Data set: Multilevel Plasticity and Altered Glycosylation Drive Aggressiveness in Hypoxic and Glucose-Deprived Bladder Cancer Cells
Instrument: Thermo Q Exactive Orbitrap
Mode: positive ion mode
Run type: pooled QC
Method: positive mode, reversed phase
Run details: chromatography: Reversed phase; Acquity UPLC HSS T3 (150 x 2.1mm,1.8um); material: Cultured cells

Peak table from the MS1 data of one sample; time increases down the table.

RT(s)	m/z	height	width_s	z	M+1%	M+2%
334	99.045	7.5e4	21	-	-	-
335	123.044	1.5e5	149	-	-	-
335	205.017	9.0e4	98	-	-	-
335	143.049	7.8e4	29	-	-	-
335	141.965	7.7e4	30	-	-	-
335	113.951	6.6e4	5	-	-	-
335	179.143	6.2e4	11	-	-	-
336	99.014	3.5e5	21	-	-	-
336	258.897	8.8e4	56	-	-	-
336	107.071	8.8e4	10	-	-	-
336	80.025	7.1e4	15	-	-	-
336	164.126	6.9e4	9	-	-	-
338	266.232	2.7e5	10	-	-	-
338	117.091	1.3e5	24	-	-	-
338	74.033	1.0e5	18	-	-	-
338	74.531	9.0e4	14	-	-	-
338	287.162	8.9e4	8	-	-	-
338	112.956	8.6e4	35	-	-	-
338	285.894	8.2e4	48	-	-	-
338	297.925	7.9e4	13	-	-	-
338	233.967	7.9e4	31	-	-	-
338	127.982	7.1e4	55	-	-	-
338	153.998	6.3e4	15	-	-	-
339	126.990	3.2e5	382	-	-	-
339	115.112	2.5e5	9	-	-	-
339	135.980	2.1e5	6	-	-	-
339	255.214	1.6e5	6	-	-	-
339	156.011	8.5e4	73	-	-	-
339	401.874	8.5e4	61	-	-	-
339	164.107	8.3e4	66	-	-	-
339	214.040	6.8e4	26	-	-	-
339	153.054	6.7e4	21	-	-	-
339	101.097	6.6e4	11	-	-	-
339	115.958	6.2e4	8	-	-	-
340	153.033	3.0e5	384	-	-	-
340	299.923	1.3e5	67	-	-	-
340	105.493	1.1e5	174	-	-	-
340	276.897	1.1e5	23	-	-	-
340	329.933	9.3e4	108	-	-	-
340	272.920	8.1e4	62	-	-	-
340	158.949	7.7e4	38	-	-	-
340	289.927	7.4e4	11	-	-	-
340	138.091	7.0e4	10	-	-	-
342	196.017	3.3e5	243	-	-	-
342	90.009	2.6e5	23	-	-	-
342	327.918	2.6e5	245	-	-	-
342	136.016	2.3e5	101	-	-	-
342	155.042	1.5e5	49	-	-	-
342	154.486	1.0e5	63	-	-	-
342	318.886	8.3e4	20	-	-	-
342	302.914	8.2e4	20	-	-	-
342	126.024	7.8e4	159	-	-	-
342	110.016	7.8e4	26	-	-	-
342	225.109	7.5e4	28	-	-	-
342	182.977	7.1e4	15	-	-	-
342	141.127	7.0e4	5	-	-	-
342	183.051	7.0e4	59	-	-	-
342	188.143	6.0e4	12	-	-	-
342	149.017	5.5e4	9	-	-	-
343	199.169	1.9e5	431	-	-	-
343	137.000	8.2e4	57	-	-	-
343	125.982	7.6e4	114	-	-	-
343	148.474	6.4e4	11	-	-	-
344	136.064	2.3e5	26	-	-	-
344	417.846	1.2e5	64	-	-	-
344	185.115	9.5e4	14	-	-	-
344	98.539	5.7e4	14	-	-	-
345	115.964	1.8e5	20	-	-	-
345	124.076	8.1e4	43	-	-	-
345	90.075	7.7e4	25	-	-	-
345	149.117	7.3e4	33	-	-	-
345	168.138	6.9e4	15	-	-	-
345	213.983	6.8e4	25	-	-	-
346	171.138	2.7e5	14	-	-	-
346	178.123	2.0e5	484	-	-	-
346	390.357	1.1e5	8	-	-	-
346	299.183	9.2e4	8	-	-	-
346	318.300	9.1e4	5	-	-	-
346	179.072	8.4e4	49	-	-	-
346	168.010	5.7e4	13	-	-	-
348	102.971	9.0e4	28	-	-	-
349	168.025	1.2e5	412	-	-	-
349	299.913	8.8e4	58	-	-	-
349	249.145	7.6e4	5	-	-	-
349	146.039	6.4e4	19	-	-	-
349	103.095	6.2e4	20	-	-	-
349	249.939	6.0e4	20	-	-	-
349	189.110	5.9e4	24	-	-	-
349	160.987	5.4e4	11	-	-	-
350	265.122	2.3e5	9	-	-	-
350	241.068	1.0e5	58	-	-	-
350	112.007	8.0e4	64	-	-	-
350	298.925	8.0e4	25	-	-	-
350	370.026	7.5e4	6	-	-	-
350	284.948	6.4e4	17	-	-	-
351	136.038	1.4e5	42	-	-	-
351	190.979	1.2e5	326	-	-	-
351	280.098	1.1e5	10	-	-	-
351	240.068	9.8e4	6	-	-	-
351	180.044	6.9e4	14	-	-	-
353	302.144	1.6e5	66	-	-	-
353	72.045	1.5e5	287	-	-	-
353	90.092	1.1e5	195	-	-	-
353	258.206	1.0e5	5	-	-	-
353	109.085	6.5e4	19	-	-	-
353	182.919	6.2e4	33	-	-	-
354	269.921	1.1e5	67	-	-	-
355	211.169	9.6e4	27	-	-	-
355	113.970	8.3e4	30	-	-	-
355	163.491	7.6e4	48	-	-	-
355	130.492	6.8e4	16	-	-	-
355	127.954	6.7e4	34	-	-	-
355	186.185	6.6e4	13	-	-	-
355	205.159	6.4e4	28	-	-	-
355	146.049	6.2e4	9	-	-	-
355	162.099	6.1e4	16	-	-	-
357	99.014	3.4e5	8	-	-	-
357	200.996	2.3e5	211	-	-	-
357	130.043	8.2e4	299	-	-	-
357	129.054	6.5e4	11	-	-	-
357	125.991	5.9e4	26	-	-	-
358	317.115	3.5e5	65	1	21	-
358	154.997	1.6e5	142	-	-	-
358	253.180	8.7e4	42	-	-	-
358	198.185	7.9e4	6	-	-	-
358	211.133	7.0e4	29	-	-	-
359	282.279	1.3e5	8	-	-	-
359	103.032	7.8e4	14	-	-	-
359	114.096	5.5e4	13	-	-	-
360	302.914	9.0e4	73	-	-	-
360	80.025	7.2e4	15	-	-	-
360	190.123	7.2e4	62	-	-	-
360	145.985	6.0e4	19	-	-	-
362	141.127	6.8e4	22	-	-	-
362	191.978	6.6e4	6	-	-	-
363	158.036	2.2e5	24	-	-	-
363	136.016	2.2e5	60	-	-	-
363	115.964	1.8e5	16	-	-	-
363	179.539	1.8e5	8	-	-	-
363	192.565	1.6e5	6	-	-	-
363	154.984	1.2e5	92	-	-	-
363	166.023	1.2e5	16	-	-	-
363	135.016	1.2e5	5	-	-	-
363	284.295	9.6e4	9	-	-	-
363	283.076	8.4e4	6	-	-	-
363	181.159	7.6e4	82	-	-	-
363	192.976	6.9e4	19	-	-	-
363	392.288	5.5e4	11	-	-	-
364	307.049	3.5e5	9	-	-	-
364	155.529	3.4e5	9	-	-	-
364	99.014	3.3e5	14	-	-	-
364	163.515	2.3e5	9	-	-	-
364	348.075	1.7e5	8	-	-	-
364	182.992	1.6e5	141	-	-	-
364	181.057	1.3e5	6	-	-	-
364	143.002	1.0e5	8	-	-	-
364	246.007	8.4e4	6	-	-	-
364	322.024	8.3e4	5	-	-	-
365	164.063	1.5e5	8	-	-	-
365	147.540	1.4e5	6	-	-	-
365	110.060	1.0e5	474	-	-	-
365	289.927	6.3e4	19	-	-	-
365	166.955	6.2e4	18	-	-	-
365	321.899	6.0e4	23	-	-	-
367	243.084	1.3e5	18	-	-	-
367	149.016	8.2e4	14	-	-	-
367	125.949	7.7e4	136	-	-	-
367	143.011	7.4e4	18	-	-	-
368	90.009	2.8e5	20	-	-	-
368	140.002	2.6e5	407	-	-	-
368	94.546	2.5e5	196	-	-	-
368	138.063	1.1e5	207	-	-	-
368	117.960	8.3e4	185	-	-	-
368	91.025	8.0e4	14	-	-	-
368	164.126	7.7e4	171	-	-	-
368	158.961	7.5e4	9	-	-	-
368	114.124	7.1e4	31	-	-	-
369	209.154	2.0e5	11	-	-	-
369	115.964	1.9e5	11	-	-	-
369	415.211	1.5e5	6	-	-	-
369	97.534	8.8e4	38	-	-	-
369	239.164	8.7e4	11	-	-	-
369	399.767	7.8e4	11	-	-	-
369	111.010	7.1e4	61	-	-	-
369	168.010	6.6e4	15	-	-	-
370	181.028	2.0e5	283	-	-	-
370	79.019	8.8e4	50	-	-	-
370	113.968	8.7e4	56	-	-	-
370	77.999	8.5e4	20	-	-	-
372	228.196	1.9e5	10	-	-	-
372	132.537	1.8e5	202	-	-	-
372	302.305	1.4e5	9	-	-	-
372	126.005	1.0e5	174	-	-	-
372	260.924	9.8e4	63	-	-	-
372	404.337	8.8e4	6	-	-	-
372	102.038	5.8e4	32	-	-	-
372	125.991	5.3e4	6	-	-	-
373	199.130	6.0e4	10	-	-	-
373	141.965	5.5e4	11	-	-	-
374	304.300	1.2e5	8	-	-	-
